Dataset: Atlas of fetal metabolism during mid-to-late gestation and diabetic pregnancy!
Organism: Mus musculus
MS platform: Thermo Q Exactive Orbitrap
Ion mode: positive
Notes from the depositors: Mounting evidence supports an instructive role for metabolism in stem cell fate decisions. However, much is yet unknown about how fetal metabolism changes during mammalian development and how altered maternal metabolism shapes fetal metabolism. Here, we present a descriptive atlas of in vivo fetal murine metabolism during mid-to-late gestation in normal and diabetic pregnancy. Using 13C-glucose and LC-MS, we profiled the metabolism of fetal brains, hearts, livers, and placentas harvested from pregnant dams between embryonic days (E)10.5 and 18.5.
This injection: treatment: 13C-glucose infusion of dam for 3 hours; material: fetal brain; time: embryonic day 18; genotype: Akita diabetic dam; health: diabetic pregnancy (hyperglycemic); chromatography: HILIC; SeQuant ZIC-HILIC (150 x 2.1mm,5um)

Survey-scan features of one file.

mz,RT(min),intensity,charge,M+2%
167.1465,12.93,1.0e4,-,-
134.0806,12.93,8.4e3,-,-
200.1275,12.93,8.1e3,-,-
165.0699,12.93,7.6e3,-,-
198.0964,12.93,7.6e3,-,-
201.1229,12.93,7.3e3,-,-
198.0065,12.93,5.9e3,-,-
158.0919,13.00,1.1e5,1,-
123.0401,13.00,1.1e5,1,16
178.1283,13.00,3.8e4,-,-
253.0953,13.00,1.8e4,-,-
330.0716,13.00,1.1e4,-,-
157.1079,13.00,9.8e3,-,-
570.9959,13.00,9.6e3,-,-
112.0505,13.00,8.6e3,-,-
160.1075,13.00,8.3e3,-,-
202.1065,13.00,7.6e3,-,-
169.0854,13.00,7.4e3,-,-
219.0820,13.05,8.2e4,-,-
212.1778,13.05,5.1e4,-,-
175.1285,13.05,4.7e4,-,-
238.1138,13.05,4.3e4,-,-
219.1077,13.05,3.5e4,-,-
175.1058,13.05,2.8e4,-,-
237.0802,13.05,2.4e4,-,-
295.0764,13.05,2.0e4,-,-
130.0972,13.05,1.8e4,-,-
213.0739,13.05,1.6e4,-,-
349.2290,13.05,1.5e4,-,-
291.0674,13.05,1.5e4,-,-
259.0743,13.05,1.3e4,-,-
317.0584,13.05,1.2e4,-,-
354.0342,13.05,1.1e4,-,-
391.0506,13.05,1.0e4,-,-
179.0899,13.05,1.0e4,-,-
235.0556,13.05,9.7e3,-,-
242.1568,13.05,8.9e3,-,-
277.0719,13.05,7.9e3,-,-
172.1691,13.05,6.5e3,-,-
354.2832,13.05,6.2e3,-,-
175.1120,13.11,1.4e5,-,-
175.0929,13.11,1.1e5,1,-
175.1404,13.11,6.7e4,-,-
212.1232,13.11,2.6e4,-,-
257.1517,13.11,2.5e4,-,-
163.0323,13.11,2.3e4,-,-
254.0913,13.11,1.8e4,-,-
221.0162,13.11,1.3e4,-,-
164.0079,13.11,1.0e4,-,-
166.0971,13.11,9.1e3,-,-
167.1061,13.11,6.9e3,-,-
188.0913,13.11,6.3e3,-,-
220.1320,13.11,5.7e3,-,-
415.2093,13.11,5.7e3,-,-
255.0964,13.16,7.6e4,1,-
166.0639,13.16,2.6e4,-,-
203.0059,13.16,2.4e4,-,-
275.0898,13.16,2.2e4,-,-
165.0669,13.16,2.1e4,-,-
176.1467,13.16,1.1e4,-,-
178.9856,13.16,9.9e3,-,-
180.9034,13.16,9.0e3,-,-
183.1011,13.16,7.4e3,-,-
240.1698,13.16,7.4e3,-,-
200.1638,13.16,7.3e3,-,-
128.1067,13.16,5.7e3,-,-
175.1512,13.22,3.3e4,-,-
220.9244,13.22,1.7e4,-,-
400.8855,13.22,1.1e4,-,-
118.0510,13.22,7.6e3,-,-
828.4180,13.22,7.2e3,-,-
151.0861,13.22,6.4e3,-,-
186.9112,13.22,6.2e3,-,-
175.1470,13.28,3.6e4,-,-
621.6926,13.28,1.1e4,-,-
158.9214,13.28,8.1e3,-,-
164.0663,13.34,1.7e5,-,-
142.9476,13.34,5.6e4,-,-
201.9722,13.34,1.5e4,-,-
218.9835,13.34,1.4e4,-,-
391.9588,13.34,8.8e3,-,-
129.0656,13.34,7.8e3,-,-
140.0208,13.34,7.7e3,-,-
396.9117,13.34,7.7e3,-,-
225.1221,13.34,7.6e3,-,-
177.0541,13.34,7.4e3,-,-
313.9819,13.34,6.6e3,-,-
454.8677,13.34,5.8e3,-,-
318.9372,13.34,5.5e3,-,-
175.0549,13.39,3.6e4,-,-
229.1986,13.39,8.6e3,-,-
253.1464,13.39,6.3e3,-,-
161.9982,13.39,5.8e3,-,-
212.0590,13.45,6.3e4,-,-
223.9535,13.45,1.4e4,-,-
222.9202,13.45,9.7e3,-,-
320.2165,13.45,7.1e3,-,-
220.1769,13.45,6.5e3,-,-
244.0323,13.45,6.2e3,-,-
283.2811,13.45,5.0e3,-,-
451.1175,13.51,8.0e4,1,18
473.0997,13.51,3.8e4,1,-
212.0101,13.51,3.5e4,-,-
189.0634,13.51,9.3e3,-,-
495.0824,13.51,7.1e3,-,-
447.3447,13.51,7.1e3,-,-
244.9321,13.51,6.7e3,-,-
828.2520,13.51,6.2e3,-,-
216.1224,13.51,5.8e3,-,-
260.0096,13.51,5.7e3,-,-
157.0796,13.51,4.8e3,-,-
122.0061,13.56,4.1e4,-,-
211.1160,13.56,1.9e4,-,-
400.2218,13.56,1.1e4,-,-
332.0524,13.56,6.4e3,-,-
152.0701,13.56,5.6e3,-,-
356.0045,13.56,5.2e3,-,-
274.2727,13.56,5.1e3,-,-
118.0902,13.56,4.8e3,-,-
306.1797,13.56,4.7e3,-,-
190.1312,13.62,3.8e4,-,-
144.1127,13.62,2.4e4,-,-
189.1624,13.62,1.9e4,-,-
189.0660,13.62,1.8e4,-,-
189.1429,13.62,1.5e4,-,-
242.9984,13.62,1.0e4,-,-
201.1118,13.62,9.1e3,-,-
234.9171,13.62,7.2e3,-,-
218.1857,13.62,7.2e3,-,-
136.9458,13.62,5.9e3,-,-
122.0599,13.62,5.5e3,-,-
226.1068,13.62,5.2e3,-,-
342.1685,13.62,5.0e3,-,-
340.0273,13.62,4.8e3,-,-
81.0451,13.62,4.7e3,-,-
227.1995,13.62,4.1e3,-,-
217.9492,13.68,1.5e4,-,-
189.1414,13.68,9.4e3,-,-
239.9314,13.68,8.9e3,-,-
140.9586,13.68,5.0e3,-,-
621.8168,13.68,5.0e3,-,-
212.0584,13.73,5.5e4,-,-
193.0011,13.73,7.2e3,-,-
184.1328,13.73,6.1e3,-,-
78.9560,13.73,5.9e3,-,-
200.2004,13.73,5.1e3,-,-
202.1434,13.79,7.0e3,-,-
262.8871,13.86,7.8e4,-,-
261.1199,13.86,3.7e4,-,-
212.1379,13.86,1.9e4,-,-
212.1183,13.86,1.6e4,-,-
212.0652,13.86,1.4e4,-,-
212.0691,13.86,1.1e4,-,-
325.8950,13.86,1.1e4,-,-
469.0188,13.86,1.0e4,-,-
360.9047,13.86,8.9e3,-,-
320.9271,13.86,7.5e3,-,-
278.8609,13.86,7.0e3,-,-
188.9572,13.86,6.4e3,-,-
490.8910,13.86,6.1e3,-,-
100.0244,13.86,4.7e3,-,-
274.9581,13.91,8.6e4,-,-
279.9136,13.91,4.5e4,-,-
284.8689,13.91,4.3e4,-,-
212.0806,13.91,2.3e4,-,-
306.8507,13.91,1.4e4,-,-
366.9090,13.91,9.8e3,-,-
473.9741,13.91,7.8e3,-,-
104.0823,13.91,7.3e3,-,-
344.9272,13.91,6.8e3,-,-
300.8427,13.91,6.8e3,-,-
988.6452,13.91,5.9e3,-,-
104.0743,13.91,4.7e3,-,-
299.2566,13.91,4.4e3,-,-
212.1300,13.97,5.2e4,-,-
277.0937,13.97,8.9e3,-,-
271.2256,13.97,6.2e3,-,-
169.0854,14.03,4.7e3,-,-
171.0879,14.09,6.2e3,-,-
447.3447,14.09,5.5e3,-,-
176.9609,14.09,5.2e3,-,-
212.0717,14.15,1.6e4,-,-
245.1485,14.21,4.4e3,-,-
166.0493,14.21,4.2e3,-,-
354.9241,14.27,1.1e5,-,-
359.8795,14.27,4.1e4,-,-
400.8948,14.27,1.2e4,-,-
386.8165,14.27,9.2e3,-,-
405.8488,14.27,8.5e3,-,-
342.2006,14.27,7.3e3,-,-
195.9737,14.27,6.9e3,-,-
416.8710,14.27,6.3e3,-,-
474.8702,14.27,4.5e3,-,-
337.8976,14.32,1.5e5,-,-
342.8530,14.32,3.7e4,-,-
364.8348,14.32,3.5e4,-,-
249.1953,14.32,5.1e3,-,-
138.0658,14.32,4.6e3,-,-
150.0262,14.32,4.4e3,-,-
118.0504,14.38,7.3e3,-,-
